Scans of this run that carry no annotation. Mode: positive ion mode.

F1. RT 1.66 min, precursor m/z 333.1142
<peaks>
#1 mz[105.031]=163
#2 mz[106.039]=63
#3 mz[133.102]=63
#4 mz[135.115]=73
#5 mz[149.063]=185
#6 mz[159.084]=73
#7 mz[181.013]=63
#8 mz[193.090]=78
#9 mz[217.947]=71
#10 mz[251.101]=78
#11 mz[275.104]=100
#12 mz[285.863]=68
#13 mz[292.038]=80
#14 mz[296.722]=71
#15 mz[314.090]=76
#16 mz[331.136]=124
#17 mz[331.217]=78
#18 mz[333.116]=999
</peaks>

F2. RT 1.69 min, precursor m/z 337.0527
<peaks>
#1 mz[81.033]=11
#2 mz[99.085]=11
#3 mz[105.031]=33
#4 mz[107.086]=11
#5 mz[145.049]=12
#6 mz[178.996]=18
#7 mz[194.099]=12
#8 mz[195.077]=13
#9 mz[201.161]=11
#10 mz[215.036]=11
#11 mz[219.099]=11
#12 mz[231.065]=12
#13 mz[244.989]=13
#14 mz[245.774]=11
#15 mz[276.906]=11
#16 mz[295.920]=14
#17 mz[319.046]=13
#18 mz[337.053]=999
</peaks>

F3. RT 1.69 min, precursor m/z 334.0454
<peaks>
#1 mz[77.037]=31
#2 mz[95.051]=33
#3 mz[105.033]=999
#4 mz[106.036]=35
#5 mz[123.041]=67
#6 mz[147.030]=37
#7 mz[149.062]=40
#8 mz[177.014]=44
#9 mz[206.988]=37
#10 mz[215.022]=46
#11 mz[223.007]=40
#12 mz[239.033]=41
#13 mz[248.995]=43
#14 mz[297.059]=176
#15 mz[298.061]=34
#16 mz[309.008]=63
#17 mz[309.073]=47
#18 mz[334.050]=88
</peaks>

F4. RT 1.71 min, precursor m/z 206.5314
<peaks>
#1 mz[105.034]=999
#2 mz[128.981]=114
#3 mz[143.998]=90
#4 mz[145.983]=129
#5 mz[146.833]=110
#6 mz[147.107]=86
#7 mz[150.133]=102
#8 mz[158.005]=94
#9 mz[159.094]=118
#10 mz[161.018]=106
#11 mz[174.985]=168
#12 mz[177.061]=141
#13 mz[182.204]=141
#14 mz[182.984]=118
#15 mz[184.969]=212
#16 mz[189.059]=98
#17 mz[192.977]=102
#18 mz[197.011]=90
</peaks>

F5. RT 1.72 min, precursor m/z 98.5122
<peaks>
#1 mz[86.980]=167
#2 mz[87.005]=999
#3 mz[91.109]=218
#4 mz[95.011]=117
#5 mz[96.010]=569
</peaks>

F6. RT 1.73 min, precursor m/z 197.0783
<peaks>
#1 mz[108.964]=155
#2 mz[123.042]=108
#3 mz[132.965]=99
#4 mz[156.965]=160
#5 mz[167.049]=127
#6 mz[167.981]=165
#7 mz[170.039]=330
#8 mz[172.038]=113
#9 mz[172.979]=137
#10 mz[174.972]=999
#11 mz[176.985]=104
#12 mz[179.045]=236
#13 mz[181.050]=151
#14 mz[182.051]=170
#15 mz[185.020]=127
#16 mz[193.028]=184
#17 mz[194.052]=155
#18 mz[197.082]=325
</peaks>

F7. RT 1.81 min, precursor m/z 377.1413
<peaks>
#1 mz[121.025]=13
#2 mz[127.038]=18
#3 mz[176.070]=12
#4 mz[177.050]=14
#5 mz[213.061]=16
#6 mz[224.031]=13
#7 mz[243.090]=14
#8 mz[252.024]=13
#9 mz[268.931]=18
#10 mz[295.715]=13
#11 mz[298.930]=16
#12 mz[305.988]=13
#13 mz[310.903]=12
#14 mz[319.139]=110
#15 mz[335.289]=13
#16 mz[351.404]=13
#17 mz[352.922]=12
#18 mz[377.141]=999
</peaks>

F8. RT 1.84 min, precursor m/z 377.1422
<peaks>
#1 mz[155.076]=101
#2 mz[163.034]=59
#3 mz[164.155]=61
#4 mz[175.044]=69
#5 mz[196.864]=67
#6 mz[247.052]=75
#7 mz[276.892]=59
#8 mz[277.131]=61
#9 mz[300.082]=88
#10 mz[308.889]=80
#11 mz[309.002]=69
#12 mz[315.005]=93
#13 mz[319.133]=85
#14 mz[326.069]=67
#15 mz[336.882]=61
#16 mz[350.967]=69
#17 mz[353.036]=75
#18 mz[377.141]=999
</peaks>

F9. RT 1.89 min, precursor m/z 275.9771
<peaks>
#1 mz[98.973]=114
#2 mz[127.909]=133
#3 mz[189.017]=110
#4 mz[198.958]=114
#5 mz[204.085]=110
#6 mz[216.941]=110
#7 mz[225.986]=114
#8 mz[229.080]=180
#9 mz[230.061]=110
#10 mz[231.017]=110
#11 mz[234.949]=999
#12 mz[235.959]=153
#13 mz[236.948]=129
#14 mz[245.099]=149
#15 mz[252.963]=564
#16 mz[257.965]=337
#17 mz[263.194]=121
#18 mz[267.026]=133
</peaks>

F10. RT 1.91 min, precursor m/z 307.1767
<peaks>
#1 mz[103.033]=64
#2 mz[131.158]=64
#3 mz[145.028]=149
#4 mz[149.127]=82
#5 mz[173.028]=64
#6 mz[177.011]=62
#7 mz[177.054]=984
#8 mz[182.068]=69
#9 mz[182.962]=69
#10 mz[201.957]=102
#11 mz[210.018]=67
#12 mz[229.037]=82
#13 mz[239.061]=74
#14 mz[267.111]=74
#15 mz[278.924]=79
#16 mz[283.002]=69
#17 mz[284.073]=109
#18 mz[307.179]=999
</peaks>

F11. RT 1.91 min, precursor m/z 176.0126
<peaks>
#1 mz[91.051]=644
#2 mz[99.006]=467
#3 mz[116.979]=339
#4 mz[117.029]=177
#5 mz[120.954]=274
#6 mz[131.001]=306
#7 mz[145.030]=371
#8 mz[147.035]=435
#9 mz[148.998]=306
#10 mz[150.020]=322
#11 mz[152.994]=322
#12 mz[156.966]=596
#13 mz[158.000]=371
#14 mz[160.992]=339
#15 mz[170.963]=177
#16 mz[176.012]=999
</peaks>

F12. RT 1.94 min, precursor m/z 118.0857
<peaks>
#1 mz[89.038]=105
#2 mz[118.087]=999
</peaks>

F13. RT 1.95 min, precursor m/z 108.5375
<peaks>
#1 mz[77.997]=139
#2 mz[86.006]=159
#3 mz[87.004]=820
#4 mz[90.905]=112
#5 mz[96.009]=999
#6 mz[105.013]=165
</peaks>

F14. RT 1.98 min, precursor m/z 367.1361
<peaks>
#1 mz[119.050]=55
#2 mz[127.001]=108
#3 mz[174.976]=47
#4 mz[175.040]=52
#5 mz[186.008]=45
#6 mz[203.025]=45
#7 mz[214.004]=91
#8 mz[263.125]=361
#9 mz[266.042]=72
#10 mz[300.779]=39
#11 mz[305.139]=101
#12 mz[317.054]=116
#13 mz[317.086]=61
#14 mz[323.016]=44
#15 mz[326.055]=80
#16 mz[331.086]=39
#17 mz[365.138]=72
#18 mz[367.140]=999
</peaks>

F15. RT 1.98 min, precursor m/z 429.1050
<peaks>
#1 mz[221.037]=83
#2 mz[221.197]=76
#3 mz[229.073]=72
#4 mz[235.100]=111
#5 mz[253.112]=188
#6 mz[271.121]=617
#7 mz[272.123]=103
#8 mz[279.088]=93
#9 mz[281.047]=109
#10 mz[295.122]=72
#11 mz[297.102]=361
#12 mz[315.107]=999
#13 mz[320.122]=97
#14 mz[333.120]=93
#15 mz[357.116]=74
#16 mz[365.107]=74
#17 mz[401.006]=105
#18 mz[401.114]=91
</peaks>

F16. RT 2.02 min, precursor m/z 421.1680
<peaks>
#1 mz[127.038]=25
#2 mz[132.115]=25
#3 mz[145.025]=36
#4 mz[153.128]=24
#5 mz[161.078]=23
#6 mz[191.068]=28
#7 mz[203.941]=27
#8 mz[219.018]=26
#9 mz[219.052]=28
#10 mz[228.070]=24
#11 mz[263.052]=26
#12 mz[276.928]=33
#13 mz[286.065]=23
#14 mz[305.167]=27
#15 mz[307.037]=32
#16 mz[363.161]=154
#17 mz[411.110]=28
#18 mz[421.166]=999
</peaks>

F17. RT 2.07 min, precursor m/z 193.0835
<peaks>
#1 mz[131.976]=56
#2 mz[152.035]=66
#3 mz[153.071]=54
#4 mz[161.035]=64
#5 mz[168.924]=61
#6 mz[171.043]=96
#7 mz[189.098]=47
#8 mz[191.051]=81
#9 mz[193.083]=999
</peaks>

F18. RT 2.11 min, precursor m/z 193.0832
<peaks>
#1 mz[91.055]=109
#2 mz[105.073]=117
#3 mz[117.022]=125
#4 mz[135.042]=168
#5 mz[145.974]=129
#6 mz[149.075]=117
#7 mz[152.035]=160
#8 mz[165.997]=78
#9 mz[168.922]=191
#10 mz[170.044]=246
#11 mz[172.030]=94
#12 mz[172.087]=90
#13 mz[173.047]=164
#14 mz[175.146]=113
#15 mz[177.986]=191
#16 mz[179.046]=121
#17 mz[191.053]=180
#18 mz[193.083]=999
</peaks>

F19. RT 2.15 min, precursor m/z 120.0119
<peaks>
#1 mz[78.986]=296
#2 mz[96.995]=320
#3 mz[102.015]=75
#4 mz[114.025]=118
#5 mz[115.004]=51
#6 mz[120.011]=999
</peaks>

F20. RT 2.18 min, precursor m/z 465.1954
<peaks>
#1 mz[85.028]=27
#2 mz[127.041]=27
#3 mz[167.104]=26
#4 mz[181.048]=39
#5 mz[227.046]=34
#6 mz[235.100]=27
#7 mz[261.326]=31
#8 mz[287.228]=29
#9 mz[311.146]=59
#10 mz[348.867]=32
#11 mz[349.182]=51
#12 mz[351.844]=26
#13 mz[360.831]=28
#14 mz[375.816]=31
#15 mz[403.115]=26
#16 mz[407.187]=141
#17 mz[463.211]=40
#18 mz[465.195]=999
</peaks>

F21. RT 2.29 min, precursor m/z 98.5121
<peaks>
#1 mz[87.004]=618
#2 mz[96.007]=999
</peaks>

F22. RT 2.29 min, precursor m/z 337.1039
<peaks>
#1 mz[81.035]=49
#2 mz[91.054]=204
#3 mz[127.039]=103
#4 mz[137.059]=46
#5 mz[164.156]=42
#6 mz[175.111]=52
#7 mz[176.031]=64
#8 mz[186.052]=47
#9 mz[213.045]=38
#10 mz[231.048]=77
#11 mz[233.034]=39
#12 mz[243.026]=40
#13 mz[283.122]=36
#14 mz[294.918]=59
#15 mz[296.930]=46
#16 mz[300.091]=36
#17 mz[312.926]=47
#18 mz[337.104]=999
</peaks>

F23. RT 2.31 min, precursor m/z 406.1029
<peaks>
#1 mz[98.976]=128
#2 mz[145.050]=137
#3 mz[147.062]=137
#4 mz[170.995]=108
#5 mz[177.056]=148
#6 mz[225.030]=128
#7 mz[257.066]=134
#8 mz[261.041]=103
#9 mz[303.085]=168
#10 mz[325.080]=126
#11 mz[333.063]=254
#12 mz[334.080]=217
#13 mz[345.250]=134
#14 mz[359.037]=106
#15 mz[365.085]=108
#16 mz[377.045]=120
#17 mz[395.067]=128
#18 mz[406.101]=999
</peaks>

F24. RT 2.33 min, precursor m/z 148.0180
<peaks>
#1 mz[88.983]=97
#2 mz[106.989]=106
#3 mz[122.023]=126
#4 mz[130.005]=370
#5 mz[142.986]=146
#6 mz[148.020]=999
</peaks>

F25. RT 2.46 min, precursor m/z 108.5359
<peaks>
#1 mz[77.994]=329
#2 mz[87.004]=999
#3 mz[90.031]=341
#4 mz[95.011]=212
#5 mz[96.009]=787
#6 mz[99.014]=306
</peaks>

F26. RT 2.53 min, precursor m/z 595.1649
<peaks>
#1 mz[177.054]=143
#2 mz[207.059]=132
#3 mz[243.037]=115
#4 mz[287.049]=165
#5 mz[313.070]=271
#6 mz[314.077]=120
#7 mz[337.108]=294
#8 mz[343.083]=583
#9 mz[344.085]=157
#10 mz[365.142]=104
#11 mz[367.081]=212
#12 mz[409.099]=110
#13 mz[427.102]=256
#14 mz[445.080]=122
#15 mz[445.111]=270
#16 mz[463.124]=442
#17 mz[464.128]=200
#18 mz[595.172]=999
</peaks>

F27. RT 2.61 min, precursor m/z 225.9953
<peaks>
#1 mz[98.976]=227
#2 mz[131.047]=447
#3 mz[142.960]=171
#4 mz[143.960]=162
#5 mz[155.082]=195
#6 mz[156.977]=219
#7 mz[163.947]=276
#8 mz[169.129]=138
#9 mz[172.047]=252
#10 mz[173.059]=203
#11 mz[174.984]=495
#12 mz[175.039]=999
#13 mz[181.952]=154
#14 mz[184.969]=512
#15 mz[187.041]=179
#16 mz[199.079]=235
#17 mz[202.005]=171
#18 mz[207.983]=325
</peaks>

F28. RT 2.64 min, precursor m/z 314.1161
<peaks>
#1 mz[86.977]=147
#2 mz[95.053]=129
#3 mz[105.034]=272
#4 mz[122.037]=125
#5 mz[137.057]=339
#6 mz[145.027]=143
#7 mz[147.046]=245
#8 mz[149.059]=999
#9 mz[167.075]=245
#10 mz[172.947]=129
#11 mz[198.959]=125
#12 mz[207.059]=165
#13 mz[230.106]=147
#14 mz[260.089]=147
#15 mz[273.874]=143
#16 mz[274.107]=138
#17 mz[283.065]=120
#18 mz[297.077]=138
</peaks>

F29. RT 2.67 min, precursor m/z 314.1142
<peaks>
#1 mz[128.055]=99
#2 mz[147.036]=120
#3 mz[149.059]=999
#4 mz[150.056]=103
#5 mz[163.035]=94
#6 mz[178.061]=111
#7 mz[189.043]=107
#8 mz[206.073]=107
#9 mz[226.130]=133
#10 mz[231.071]=103
#11 mz[246.087]=249
#12 mz[259.894]=167
#13 mz[267.207]=111
#14 mz[276.912]=124
#15 mz[282.087]=120
#16 mz[297.907]=111
#17 mz[308.911]=137
#18 mz[312.121]=133
</peaks>

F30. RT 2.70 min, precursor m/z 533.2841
<peaks>
#1 mz[149.026]=82
#2 mz[175.038]=184
#3 mz[177.057]=69
#4 mz[203.195]=73
#5 mz[207.064]=747
#6 mz[230.078]=90
#7 mz[305.077]=71
#8 mz[317.125]=62
#9 mz[329.153]=75
#10 mz[364.861]=64
#11 mz[365.033]=61
#12 mz[369.111]=99
#13 mz[372.127]=69
#14 mz[413.806]=61
#15 mz[441.532]=83
#16 mz[508.500]=66
#17 mz[531.009]=80
#18 mz[533.289]=999
</peaks>

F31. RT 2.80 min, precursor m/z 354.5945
<peaks>
#1 mz[124.992]=167
#2 mz[137.059]=110
#3 mz[153.018]=501
#4 mz[177.011]=115
#5 mz[177.054]=423
#6 mz[183.001]=95
#7 mz[203.019]=140
#8 mz[236.987]=92
#9 mz[237.030]=259
#10 mz[240.045]=87
#11 mz[253.050]=127
#12 mz[256.999]=135
#13 mz[303.087]=698
#14 mz[304.074]=125
#15 mz[325.080]=645
#16 mz[334.081]=429
#17 mz[343.087]=999
#18 mz[344.094]=157
</peaks>

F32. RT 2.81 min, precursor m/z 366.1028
<peaks>
#1 mz[85.029]=69
#2 mz[153.017]=380
#3 mz[161.013]=47
#4 mz[177.053]=193
#5 mz[185.013]=65
#6 mz[203.022]=92
#7 mz[219.020]=106
#8 mz[221.035]=49
#9 mz[237.027]=135
#10 mz[261.049]=67
#11 mz[301.066]=65
#12 mz[303.087]=537
#13 mz[304.087]=96
#14 mz[325.075]=605
#15 mz[334.082]=588
#16 mz[343.086]=999
#17 mz[344.088]=86
#18 mz[359.045]=62
</peaks>

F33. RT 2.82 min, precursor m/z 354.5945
<peaks>
#1 mz[85.028]=241
#2 mz[145.050]=100
#3 mz[146.031]=113
#4 mz[153.019]=603
#5 mz[177.055]=319
#6 mz[215.033]=103
#7 mz[221.032]=118
#8 mz[225.003]=123
#9 mz[234.992]=134
#10 mz[237.028]=141
#11 mz[241.053]=98
#12 mz[303.084]=739
#13 mz[325.078]=591
#14 mz[326.007]=90
#15 mz[334.080]=503
#16 mz[343.087]=999
#17 mz[344.016]=139
#18 mz[344.095]=144
</peaks>

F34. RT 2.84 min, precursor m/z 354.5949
<peaks>
#1 mz[129.054]=139
#2 mz[149.081]=135
#3 mz[153.018]=373
#4 mz[173.036]=128
#5 mz[177.052]=582
#6 mz[185.010]=209
#7 mz[201.005]=132
#8 mz[229.090]=132
#9 mz[261.023]=132
#10 mz[302.813]=154
#11 mz[303.081]=563
#12 mz[325.082]=750
#13 mz[331.040]=216
#14 mz[334.078]=999
#15 mz[336.077]=157
#16 mz[337.102]=234
#17 mz[343.084]=816
#18 mz[344.077]=143
</peaks>

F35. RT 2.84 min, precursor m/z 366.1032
<peaks>
#1 mz[85.029]=104
#2 mz[143.001]=75
#3 mz[153.017]=417
#4 mz[175.039]=136
#5 mz[177.055]=353
#6 mz[203.024]=86
#7 mz[207.065]=422
#8 mz[219.017]=170
#9 mz[237.029]=97
#10 mz[261.049]=69
#11 mz[301.071]=99
#12 mz[303.086]=565
#13 mz[304.084]=73
#14 mz[325.079]=530
#15 mz[334.082]=818
#16 mz[343.087]=999
#17 mz[344.091]=91
#18 mz[359.040]=99
</peaks>

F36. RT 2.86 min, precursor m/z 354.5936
<peaks>
#1 mz[177.058]=246
#2 mz[181.089]=156
#3 mz[186.017]=189
#4 mz[203.064]=189
#5 mz[261.048]=189
#6 mz[265.972]=189
#7 mz[270.067]=208
#8 mz[296.106]=151
#9 mz[301.069]=999
#10 mz[302.074]=369
#11 mz[304.101]=166
#12 mz[314.869]=147
#13 mz[325.080]=289
#14 mz[325.211]=151
#15 mz[333.074]=256
#16 mz[342.080]=241
#17 mz[343.087]=516
#18 mz[349.047]=189
</peaks>

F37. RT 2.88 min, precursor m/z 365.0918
<peaks>
#1 mz[85.028]=91
#2 mz[153.015]=99
#3 mz[161.014]=143
#4 mz[167.003]=71
#5 mz[185.010]=94
#6 mz[201.013]=74
#7 mz[203.018]=87
#8 mz[237.027]=90
#9 mz[286.048]=267
#10 mz[287.042]=96
#11 mz[301.072]=999
#12 mz[302.077]=384
#13 mz[324.063]=153
#14 mz[325.079]=120
#15 mz[333.073]=579
#16 mz[334.088]=87
#17 mz[342.082]=169
#18 mz[343.082]=181
</peaks>

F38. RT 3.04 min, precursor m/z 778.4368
<peaks>
#1 mz[177.051]=15
#2 mz[194.129]=25
#3 mz[219.128]=17
#4 mz[271.084]=16
#5 mz[273.115]=14
#6 mz[306.191]=14
#7 mz[329.102]=15
#8 mz[480.235]=20
#9 mz[481.278]=14
#10 mz[551.663]=19
#11 mz[566.328]=14
#12 mz[574.739]=15
#13 mz[733.422]=23
#14 mz[734.451]=20
#15 mz[747.190]=15
#16 mz[750.431]=26
#17 mz[775.185]=14
#18 mz[778.438]=999
</peaks>

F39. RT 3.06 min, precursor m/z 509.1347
<peaks>
#1 mz[145.099]=137
#2 mz[175.040]=270
#3 mz[177.062]=185
#4 mz[178.061]=133
#5 mz[207.065]=475
#6 mz[219.029]=165
#7 mz[251.059]=165
#8 mz[252.069]=133
#9 mz[281.082]=640
#10 mz[282.070]=169
#11 mz[377.053]=218
#12 mz[378.293]=157
#13 mz[395.079]=270
#14 mz[474.065]=149
#15 mz[475.022]=161
#16 mz[485.066]=137
#17 mz[506.226]=145
#18 mz[509.141]=999
</peaks>

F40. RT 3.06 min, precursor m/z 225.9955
<peaks>
#1 mz[105.033]=312
#2 mz[111.043]=260
#3 mz[125.014]=302
#4 mz[138.962]=260
#5 mz[140.980]=291
#6 mz[158.118]=323
#7 mz[162.012]=354
#8 mz[174.985]=635
#9 mz[175.028]=395
#10 mz[178.977]=239
#11 mz[184.968]=999
#12 mz[186.950]=312
#13 mz[187.040]=708
#14 mz[189.056]=312
#15 mz[197.980]=239
#16 mz[200.022]=395
#17 mz[207.100]=229
#18 mz[214.022]=312
</peaks>

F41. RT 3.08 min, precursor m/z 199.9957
<peaks>
#1 mz[116.974]=88
#2 mz[123.115]=92
#3 mz[125.000]=299
#4 mz[142.076]=123
#5 mz[157.950]=110
#6 mz[158.000]=141
#7 mz[158.956]=97
#8 mz[159.962]=128
#9 mz[171.077]=97
#10 mz[171.092]=114
#11 mz[174.977]=282
#12 mz[175.972]=242
#13 mz[176.014]=427
#14 mz[176.976]=339
#15 mz[177.018]=128
#16 mz[177.972]=145
#17 mz[197.052]=150
#18 mz[199.996]=999
</peaks>

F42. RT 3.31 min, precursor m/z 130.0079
<peaks>
#1 mz[78.996]=375
#2 mz[88.951]=458
#3 mz[97.008]=603
#4 mz[97.027]=375
#5 mz[98.015]=666
#6 mz[102.027]=416
#7 mz[104.028]=479
#8 mz[118.004]=999
#9 mz[119.997]=458
#10 mz[120.019]=354
#11 mz[122.021]=333
#12 mz[128.042]=603
#13 mz[130.011]=541
</peaks>

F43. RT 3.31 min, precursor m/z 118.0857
<peaks>
#1 mz[115.478]=144
#2 mz[118.087]=999
</peaks>

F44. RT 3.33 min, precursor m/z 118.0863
<peaks>
#1 mz[76.929]=90
#2 mz[118.086]=999
</peaks>

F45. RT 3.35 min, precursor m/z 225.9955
<peaks>
#1 mz[90.965]=188
#2 mz[145.065]=222
#3 mz[153.953]=341
#4 mz[155.067]=213
#5 mz[156.975]=213
#6 mz[159.044]=324
#7 mz[167.044]=239
#8 mz[174.990]=299
#9 mz[175.042]=248
#10 mz[181.944]=230
#11 mz[184.968]=999
#12 mz[185.080]=230
#13 mz[197.033]=521
#14 mz[198.073]=282
#15 mz[202.010]=248
#16 mz[207.985]=717
#17 mz[213.062]=265
#18 mz[214.068]=563
</peaks>

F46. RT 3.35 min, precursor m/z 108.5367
<peaks>
#1 mz[86.997]=137
#2 mz[89.505]=94
#3 mz[96.009]=639
#4 mz[96.532]=82
#5 mz[97.014]=107
#6 mz[98.511]=999
#7 mz[99.510]=47
</peaks>

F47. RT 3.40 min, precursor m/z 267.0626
<peaks>
#1 mz[85.028]=66
#2 mz[85.099]=151
#3 mz[124.007]=106
#4 mz[165.027]=101
#5 mz[178.999]=161
#6 mz[190.052]=151
#7 mz[198.942]=86
#8 mz[216.967]=111
#9 mz[242.939]=192
#10 mz[243.036]=126
#11 mz[246.947]=136
#12 mz[247.977]=81
#13 mz[251.127]=242
#14 mz[252.073]=151
#15 mz[267.059]=999
</peaks>

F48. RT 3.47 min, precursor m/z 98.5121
<peaks>
#1 mz[87.006]=187
#2 mz[95.031]=384
#3 mz[96.009]=999
</peaks>

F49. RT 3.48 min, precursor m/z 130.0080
<peaks>
#1 mz[87.046]=235
#2 mz[88.983]=110
#3 mz[97.006]=140
#4 mz[99.080]=140
#5 mz[102.016]=213
#6 mz[111.961]=162
#7 mz[116.004]=213
#8 mz[118.030]=140
#9 mz[120.023]=140
#10 mz[122.017]=184
#11 mz[127.010]=323
#12 mz[128.010]=198
#13 mz[130.009]=999
</peaks>

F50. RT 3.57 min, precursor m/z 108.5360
<peaks>
#1 mz[87.003]=313
#2 mz[93.518]=103
#3 mz[98.512]=999
#4 mz[100.362]=92
#5 mz[101.501]=107
#6 mz[105.013]=130
</peaks>

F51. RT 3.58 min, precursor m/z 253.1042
<peaks>
#1 mz[80.025]=146
#2 mz[98.985]=159
#3 mz[107.050]=95
#4 mz[123.040]=512
#5 mz[137.057]=775
#6 mz[178.892]=99
#7 mz[179.064]=538
#8 mz[193.000]=142
#9 mz[194.950]=103
#10 mz[204.903]=103
#11 mz[206.088]=134
#12 mz[214.921]=116
#13 mz[216.934]=194
#14 mz[230.009]=121
#15 mz[234.942]=310
#16 mz[243.968]=103
#17 mz[248.934]=164
#18 mz[253.103]=999
</peaks>

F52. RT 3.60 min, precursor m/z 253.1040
<peaks>
#1 mz[84.959]=79
#2 mz[123.044]=421
#3 mz[124.043]=81
#4 mz[125.043]=73
#5 mz[131.068]=101
#6 mz[136.057]=101
#7 mz[137.058]=340
#8 mz[154.041]=81
#9 mz[163.076]=87
#10 mz[166.959]=79
#11 mz[179.068]=227
#12 mz[181.067]=70
#13 mz[198.133]=76
#14 mz[213.964]=84
#15 mz[234.949]=261
#16 mz[236.949]=79
#17 mz[239.942]=107
#18 mz[253.104]=999
</peaks>

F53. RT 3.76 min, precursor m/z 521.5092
<peaks>
#1 mz[175.039]=119
#2 mz[227.074]=111
#3 mz[231.050]=160
#4 mz[233.865]=130
#5 mz[274.067]=999
#6 mz[275.084]=152
#7 mz[276.077]=126
#8 mz[331.345]=111
#9 mz[399.881]=111
#10 mz[404.486]=115
#11 mz[435.781]=152
#12 mz[442.291]=119
#13 mz[495.804]=137
#14 mz[498.496]=208
#15 mz[507.488]=238
#16 mz[508.001]=186
#17 mz[510.222]=111
#18 mz[516.507]=145
</peaks>

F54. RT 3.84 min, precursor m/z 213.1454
<peaks>
#1 mz[84.963]=67
#2 mz[125.986]=107
#3 mz[136.008]=40
#4 mz[142.984]=50
#5 mz[143.993]=163
#6 mz[148.028]=31
#7 mz[149.057]=37
#8 mz[170.027]=51
#9 mz[170.960]=31
#10 mz[172.967]=32
#11 mz[179.968]=34
#12 mz[185.957]=32
#13 mz[186.064]=31
#14 mz[193.929]=43
#15 mz[195.145]=49
#16 mz[198.122]=43
#17 mz[201.064]=38
#18 mz[213.146]=999
</peaks>

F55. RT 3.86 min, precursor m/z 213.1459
<peaks>
#1 mz[125.988]=53
#2 mz[133.980]=132
#3 mz[142.987]=55
#4 mz[143.997]=78
#5 mz[147.030]=41
#6 mz[149.132]=45
#7 mz[154.865]=41
#8 mz[162.008]=206
#9 mz[169.930]=49
#10 mz[170.964]=78
#11 mz[172.967]=90
#12 mz[182.932]=47
#13 mz[185.026]=41
#14 mz[193.055]=41
#15 mz[195.120]=41
#16 mz[203.942]=62
#17 mz[210.060]=76
#18 mz[213.145]=999
</peaks>

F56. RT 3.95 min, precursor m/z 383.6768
<peaks>
#1 mz[112.919]=65
#2 mz[137.062]=68
#3 mz[160.054]=73
#4 mz[163.145]=60
#5 mz[170.058]=75
#6 mz[203.179]=86
#7 mz[284.102]=65
#8 mz[304.841]=65
#9 mz[308.902]=63
#10 mz[334.893]=68
#11 mz[341.225]=70
#12 mz[342.373]=75
#13 mz[358.048]=75
#14 mz[367.117]=65
#15 mz[369.674]=131
#16 mz[374.673]=108
#17 mz[379.091]=88
#18 mz[383.680]=999
</peaks>

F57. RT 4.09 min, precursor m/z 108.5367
<peaks>
#1 mz[80.994]=289
#2 mz[87.004]=999
#3 mz[88.022]=289
#4 mz[96.010]=955
</peaks>

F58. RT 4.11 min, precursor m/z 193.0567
<peaks>
#1 mz[128.017]=94
#2 mz[135.045]=999
#3 mz[147.007]=179
#4 mz[156.044]=273
#5 mz[170.049]=470
#6 mz[170.962]=154
#7 mz[171.974]=145
#8 mz[175.113]=162
#9 mz[179.046]=307
#10 mz[181.031]=427
#11 mz[182.045]=290
#12 mz[190.069]=470
#13 mz[193.054]=444
</peaks>

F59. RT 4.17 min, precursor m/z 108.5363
<peaks>
#1 mz[86.003]=790
#2 mz[87.004]=790
#3 mz[95.987]=999
#4 mz[105.009]=790
</peaks>

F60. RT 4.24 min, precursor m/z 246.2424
<peaks>
#1 mz[131.048]=46
#2 mz[142.982]=28
#3 mz[143.108]=34
#4 mz[156.978]=25
#5 mz[167.039]=86
#6 mz[177.058]=37
#7 mz[189.055]=139
#8 mz[190.055]=44
#9 mz[196.072]=34
#10 mz[209.931]=27
#11 mz[215.159]=31
#12 mz[217.071]=34
#13 mz[219.074]=35
#14 mz[224.040]=33
#15 mz[228.228]=39
#16 mz[229.090]=51
#17 mz[230.079]=27
#18 mz[246.244]=999
</peaks>

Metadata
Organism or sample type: Citrus sinensis
MS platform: maXis 4G
Preparation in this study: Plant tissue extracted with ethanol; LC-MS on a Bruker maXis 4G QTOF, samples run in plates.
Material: Budwood
Genotype: rootstock: Sour Orange
Strain: Parson Brown
Hlb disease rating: 3
Health: Sick
Project: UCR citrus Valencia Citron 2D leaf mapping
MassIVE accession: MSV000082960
